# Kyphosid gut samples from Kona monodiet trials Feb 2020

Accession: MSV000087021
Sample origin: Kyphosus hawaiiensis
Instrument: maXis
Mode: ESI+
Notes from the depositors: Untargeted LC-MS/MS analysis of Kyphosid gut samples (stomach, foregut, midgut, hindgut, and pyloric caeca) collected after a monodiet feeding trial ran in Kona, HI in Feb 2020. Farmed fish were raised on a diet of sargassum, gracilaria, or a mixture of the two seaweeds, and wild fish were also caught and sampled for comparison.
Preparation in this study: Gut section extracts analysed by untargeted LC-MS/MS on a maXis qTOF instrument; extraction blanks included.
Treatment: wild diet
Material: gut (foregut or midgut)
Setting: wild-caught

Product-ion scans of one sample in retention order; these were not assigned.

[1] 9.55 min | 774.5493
{184.0706, 6}
{704.6167, 20}
{705.6227, 6}
{771.5092, 4}
{774.5493, 100}

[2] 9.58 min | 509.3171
{104.1070, 8}
{184.0698, 6}
{256.2640, 12}
{264.2690, 5}
{284.2932, 13}
{507.2533, 6}
{509.3163, 100}

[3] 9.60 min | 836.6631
{184.0752, 7}
{252.2641, 1}
{264.2695, 8}
{282.2818, 3}
{284.8130, 2}
{300.2896, 2}
{630.6290, 1}
{642.6195, 3}
{643.6234, 1}
{652.6185, 2}
{653.6263, 5}
{671.6360, 2}
{822.6807, 2}
{834.6494, 2}
{836.6573, 100}

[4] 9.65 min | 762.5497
{184.0746, 2}
{348.2887, 2}
{480.3006, 1}
{760.6166, 1}
{762.5480, 100}

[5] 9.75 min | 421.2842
{149.0250, 5}
{184.8897, 5}
{251.0822, 100}
{252.0858, 16}
{308.1516, 9}
{309.1631, 19}
{321.1636, 7}
{350.2015, 24}
{351.1952, 3}
{421.2851, 10}

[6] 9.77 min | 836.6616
{184.0738, 8}
{190.8981, 2}
{264.2680, 8}
{265.2650, 2}
{282.2810, 3}
{634.6109, 2}
{642.6094, 4}
{652.6216, 2}
{653.6300, 4}
{671.6340, 2}
{834.6011, 7}
{836.6579, 100}

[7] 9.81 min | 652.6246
{264.2695, 62}
{265.2576, 17}
{266.2548, 7}
{282.2798, 77}
{283.2833, 15}
{300.2908, 68}
{301.2953, 15}
{318.3021, 26}
{319.3038, 13}
{335.3352, 9}
{347.0941, 7}
{616.6048, 16}
{617.6103, 9}
{634.6137, 100}
{635.6166, 56}
{636.6151, 10}
{638.6040, 8}
{652.6255, 15}

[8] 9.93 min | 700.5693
{184.0742, 27}
{185.0798, 2}
{236.2391, 12}
{252.2695, 10}
{253.2737, 2}
{256.2667, 3}
{264.2702, 100}
{265.2726, 17}
{266.2781, 3}
{282.2800, 15}
{283.2857, 3}
{490.4988, 3}
{502.4975, 5}
{520.5079, 15}
{521.5114, 7}
{682.5642, 4}
{683.5688, 3}

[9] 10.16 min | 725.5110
{80.9465, 1}
{158.9631, 4}
{352.8034, 1}
{685.4404, 3}
{722.5541, 2}
{723.4958, 10}
{725.5099, 100}

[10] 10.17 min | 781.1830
{80.9464, 3}
{223.0640, 3}
{281.0588, 2}
{299.0647, 2}
{347.1039, 2}
{355.0712, 2}
{356.0684, 3}
{357.0648, 3}
{361.0297, 2}
{613.3370, 2}
{725.5068, 2}
{777.5736, 4}
{778.5782, 10}
{779.5316, 2}
{779.5854, 6}
{781.1868, 100}

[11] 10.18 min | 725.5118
{284.8125, 1}
{685.4380, 2}
{723.5001, 4}
{725.5108, 100}

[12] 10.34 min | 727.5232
{80.9465, 1}
{158.9652, 1}
{216.9243, 2}
{252.2690, 2}
{264.2692, 7}
{265.2673, 1}
{293.1768, 1}
{532.4698, 4}
{533.4716, 3}
{546.5204, 2}
{685.4304, 1}
{686.4338, 1}
{725.5112, 15}
{727.5267, 100}
